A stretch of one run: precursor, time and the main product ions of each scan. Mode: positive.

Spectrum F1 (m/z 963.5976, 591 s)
[158.9637, 51]
[216.9221, 45]
[226.9531, 204]
[299.1823, 178]
[301.1387, 360]
[302.1538, 55]
[352.9102, 37]
[420.8948, 58]
[430.9113, 36]
[685.2889, 76]
[685.4386, 999]
[686.3311, 39]
[686.4383, 456]
[687.4390, 111]

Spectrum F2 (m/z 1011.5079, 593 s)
[200.9508, 116]
[216.9282, 200]
[226.9530, 802]
[270.9714, 96]
[294.9406, 92]
[336.9262, 217]
[349.0628, 123]
[362.9317, 103]
[430.9134, 134]
[685.4326, 999]
[686.3344, 111]
[686.4443, 552]
[687.4426, 108]
[725.5662, 128]

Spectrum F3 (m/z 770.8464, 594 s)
[135.0089, 22]
[158.9668, 169]
[200.9556, 53]
[216.9165, 24]
[226.9512, 999]
[227.9605, 48]
[270.9529, 19]
[294.9247, 50]
[359.0172, 24]
[362.9283, 158]
[363.9193, 19]
[430.9137, 75]
[607.3422, 23]
[642.5081, 30]

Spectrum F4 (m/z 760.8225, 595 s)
[158.9663, 247]
[200.9522, 156]
[216.9219, 415]
[218.9183, 148]
[226.9517, 999]
[227.9540, 78]
[270.9761, 117]
[284.9099, 81]
[294.9312, 90]
[352.8965, 132]
[362.9199, 164]
[420.8791, 131]
[422.8842, 104]
[759.2009, 635]

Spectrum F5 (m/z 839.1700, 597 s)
[158.9634, 90]
[162.0559, 38]
[216.9238, 32]
[226.9513, 999]
[227.9525, 54]
[294.9310, 92]
[336.9305, 37]
[356.0713, 23]
[362.9259, 180]
[430.9101, 137]
[498.9008, 61]
[560.5080, 32]
[566.8929, 35]
[839.1750, 677]

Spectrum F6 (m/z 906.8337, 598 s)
[158.9574, 79]
[200.9514, 43]
[216.9223, 80]
[218.9230, 72]
[226.9522, 999]
[270.9788, 64]
[294.9395, 103]
[362.9217, 375]
[394.8901, 35]
[430.9131, 239]
[498.8719, 35]
[498.9065, 54]
[836.6038, 37]
[840.1669, 39]

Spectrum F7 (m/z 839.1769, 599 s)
[158.9363, 25]
[158.9682, 85]
[200.9537, 35]
[226.9510, 867]
[227.9599, 53]
[228.9569, 27]
[294.9435, 89]
[299.0573, 34]
[357.0751, 27]
[362.9246, 175]
[363.9315, 41]
[430.9114, 148]
[498.9033, 38]
[839.1757, 999]

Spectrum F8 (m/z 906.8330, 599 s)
[158.9684, 145]
[226.9529, 999]
[294.9417, 269]
[362.9248, 589]
[430.8243, 98]
[430.9084, 751]
[432.9209, 84]
[498.8480, 94]
[498.9023, 436]
[566.8982, 233]
[634.8711, 212]
[702.8687, 96]
[839.1785, 134]
[840.1809, 150]

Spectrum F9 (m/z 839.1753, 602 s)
[158.9686, 10]
[223.0652, 15]
[226.9520, 130]
[285.0120, 9]
[294.9410, 13]
[299.0576, 16]
[355.0665, 16]
[356.0689, 15]
[357.0636, 13]
[362.0205, 6]
[362.9270, 33]
[372.1078, 6]
[430.9140, 24]
[839.1756, 999]

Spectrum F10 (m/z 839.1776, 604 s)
[158.9645, 13]
[223.0639, 9]
[225.0484, 8]
[226.9123, 10]
[226.9510, 96]
[294.9413, 10]
[299.0619, 12]
[300.0667, 9]
[355.0708, 21]
[356.0688, 11]
[357.0641, 7]
[362.9250, 27]
[430.9131, 19]
[839.1773, 999]

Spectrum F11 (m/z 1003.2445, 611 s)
[226.9503, 36]
[299.0519, 15]
[355.0680, 26]
[356.0664, 10]
[357.0678, 21]
[359.0109, 12]
[362.9193, 10]
[371.1006, 8]
[372.1078, 10]
[373.0654, 11]
[373.1016, 8]
[429.0836, 10]
[430.9134, 9]
[1003.2454, 999]

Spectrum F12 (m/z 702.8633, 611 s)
[98.9877, 18]
[100.9896, 14]
[124.9832, 17]
[125.0002, 19]
[158.9660, 365]
[184.0730, 709]
[185.0741, 64]
[200.9477, 23]
[216.9132, 19]
[226.9521, 999]
[227.9604, 32]
[228.9504, 26]
[294.9254, 36]
[362.9255, 63]

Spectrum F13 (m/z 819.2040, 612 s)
[155.0842, 37]
[158.9627, 72]
[200.9507, 55]
[216.9231, 71]
[218.9086, 69]
[226.9520, 349]
[270.9795, 78]
[294.9358, 65]
[301.1351, 48]
[362.9106, 49]
[378.8999, 42]
[404.9199, 37]
[817.1922, 138]
[819.1957, 999]

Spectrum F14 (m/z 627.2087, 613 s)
[135.0031, 92]
[158.9650, 268]
[200.9543, 216]
[216.9193, 179]
[218.9200, 86]
[226.9486, 495]
[301.1407, 999]
[302.1344, 145]
[340.3539, 92]
[349.0436, 81]
[352.9013, 117]
[560.2421, 120]
[624.5245, 137]
[625.3904, 69]

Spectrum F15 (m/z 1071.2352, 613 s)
[226.9498, 799]
[362.9275, 253]
[430.9112, 234]
[467.1052, 238]
[507.0965, 260]
[541.1117, 999]
[542.1233, 461]
[543.1070, 219]
[615.1334, 196]
[1003.1884, 235]
[1003.2622, 342]
[1004.2386, 410]
[1005.2495, 446]
[1006.2544, 244]

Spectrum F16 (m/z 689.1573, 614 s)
[167.0555, 90]
[225.0398, 65]
[226.9519, 56]
[239.0938, 75]
[240.1034, 45]
[355.0647, 49]
[357.0671, 70]
[359.0306, 103]
[360.0305, 82]
[361.0226, 122]
[431.0811, 63]
[685.4249, 45]
[686.4419, 47]
[689.1583, 999]

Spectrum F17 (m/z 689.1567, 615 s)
[167.0568, 32]
[225.0433, 25]
[239.0945, 29]
[240.0948, 13]
[301.0591, 14]
[355.0715, 13]
[356.0705, 16]
[357.0637, 27]
[359.0252, 43]
[360.0294, 37]
[361.0262, 54]
[362.0266, 17]
[431.0839, 26]
[689.1565, 999]

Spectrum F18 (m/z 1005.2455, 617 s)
[158.9641, 74]
[200.9449, 85]
[226.9526, 571]
[294.9458, 62]
[336.9216, 76]
[362.9297, 181]
[404.8906, 44]
[422.8651, 46]
[430.9097, 94]
[462.8769, 41]
[498.8977, 46]
[598.8372, 46]
[1003.2490, 999]
[1005.2488, 703]

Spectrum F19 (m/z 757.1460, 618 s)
[158.9603, 92]
[200.9498, 123]
[216.9001, 90]
[216.9233, 169]
[226.9482, 464]
[618.5094, 107]
[688.9995, 78]
[689.0496, 99]
[689.1556, 999]
[690.1533, 645]
[691.1536, 511]
[692.1556, 139]
[693.1517, 80]
[755.2587, 85]

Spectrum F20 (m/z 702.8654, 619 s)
[124.9932, 23]
[158.9657, 214]
[184.0741, 605]
[185.0728, 49]
[218.9256, 17]
[226.9527, 999]
[227.9503, 40]
[234.9356, 19]
[243.9261, 19]
[244.9913, 14]
[294.9367, 58]
[336.9178, 14]
[362.9174, 64]
[430.8961, 40]

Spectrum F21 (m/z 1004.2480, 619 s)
[158.9651, 91]
[200.9550, 177]
[216.9191, 68]
[226.9525, 628]
[270.9829, 62]
[294.9374, 96]
[336.9300, 52]
[362.9161, 137]
[394.8513, 57]
[394.8873, 66]
[430.9106, 223]
[460.8765, 95]
[498.8955, 83]
[1004.2537, 999]

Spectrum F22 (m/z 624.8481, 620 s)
[158.9666, 321]
[200.9508, 83]
[216.9244, 408]
[218.9259, 82]
[226.9505, 483]
[301.1421, 262]
[393.9701, 134]
[455.9864, 59]
[477.9922, 123]
[540.0125, 206]
[558.0182, 94]
[582.3268, 66]
[622.0261, 999]
[623.0266, 260]

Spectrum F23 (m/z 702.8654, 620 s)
[158.9661, 227]
[184.0733, 523]
[185.0746, 25]
[200.9588, 17]
[216.9178, 19]
[226.8621, 12]
[226.8898, 23]
[226.9521, 999]
[227.9560, 68]
[294.9390, 43]
[301.1241, 12]
[362.9283, 80]
[363.9278, 13]
[430.9266, 31]

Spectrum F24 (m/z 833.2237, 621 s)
[135.0091, 52]
[158.9676, 82]
[200.9484, 72]
[218.9218, 71]
[226.9518, 412]
[270.9804, 61]
[301.1386, 50]
[336.9329, 48]
[352.8874, 51]
[354.8948, 67]
[422.8580, 45]
[831.1700, 41]
[831.2092, 76]
[833.2170, 999]

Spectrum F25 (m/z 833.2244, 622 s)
[158.9612, 105]
[200.9588, 58]
[216.9275, 66]
[218.9228, 135]
[226.9526, 632]
[270.9658, 54]
[294.9251, 102]
[352.9057, 72]
[354.8905, 108]
[362.9348, 59]
[420.8766, 51]
[430.9163, 53]
[831.1915, 54]
[833.2167, 999]

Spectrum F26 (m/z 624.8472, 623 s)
[158.9692, 151]
[169.9913, 112]
[200.9531, 184]
[213.9790, 79]
[216.9197, 148]
[218.9205, 100]
[226.9520, 529]
[301.1395, 514]
[349.0624, 79]
[477.9864, 95]
[539.9965, 175]
[558.0240, 89]
[622.0292, 999]
[623.0327, 268]

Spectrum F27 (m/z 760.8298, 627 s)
[158.9634, 198]
[200.9521, 149]
[216.9242, 340]
[218.9177, 178]
[226.9017, 87]
[226.9523, 999]
[294.9351, 74]
[352.9014, 125]
[362.9267, 79]
[430.8950, 62]
[437.1803, 66]
[689.1577, 91]
[690.1780, 99]
[691.1579, 126]

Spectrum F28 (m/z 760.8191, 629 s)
[134.9971, 90]
[158.9650, 246]
[200.9539, 228]
[216.9232, 394]
[226.9500, 999]
[270.9783, 110]
[294.9381, 155]
[352.8947, 202]
[362.9078, 95]
[420.9002, 72]
[430.9080, 63]
[437.1851, 70]
[690.1664, 60]
[691.1093, 68]

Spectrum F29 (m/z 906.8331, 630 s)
[158.9645, 99]
[200.9569, 35]
[216.9190, 32]
[226.9509, 999]
[227.9553, 67]
[294.9398, 69]
[362.9252, 282]
[430.9117, 256]
[498.9040, 55]
[566.8919, 47]
[836.6740, 29]
[837.6567, 36]
[905.1920, 48]
[905.2974, 98]

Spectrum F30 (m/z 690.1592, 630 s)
[135.0036, 69]
[149.0425, 67]
[158.9658, 177]
[200.9524, 116]
[216.9224, 315]
[226.9533, 523]
[239.0984, 90]
[240.0972, 66]
[301.0589, 70]
[336.9218, 76]
[357.0683, 77]
[360.0303, 121]
[361.0246, 135]
[690.1586, 999]

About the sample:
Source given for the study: animalia
Mass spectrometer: maXis
Preparation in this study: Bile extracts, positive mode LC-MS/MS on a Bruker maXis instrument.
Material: bile
Method: positive mode LC-MS/MS, maXis
Data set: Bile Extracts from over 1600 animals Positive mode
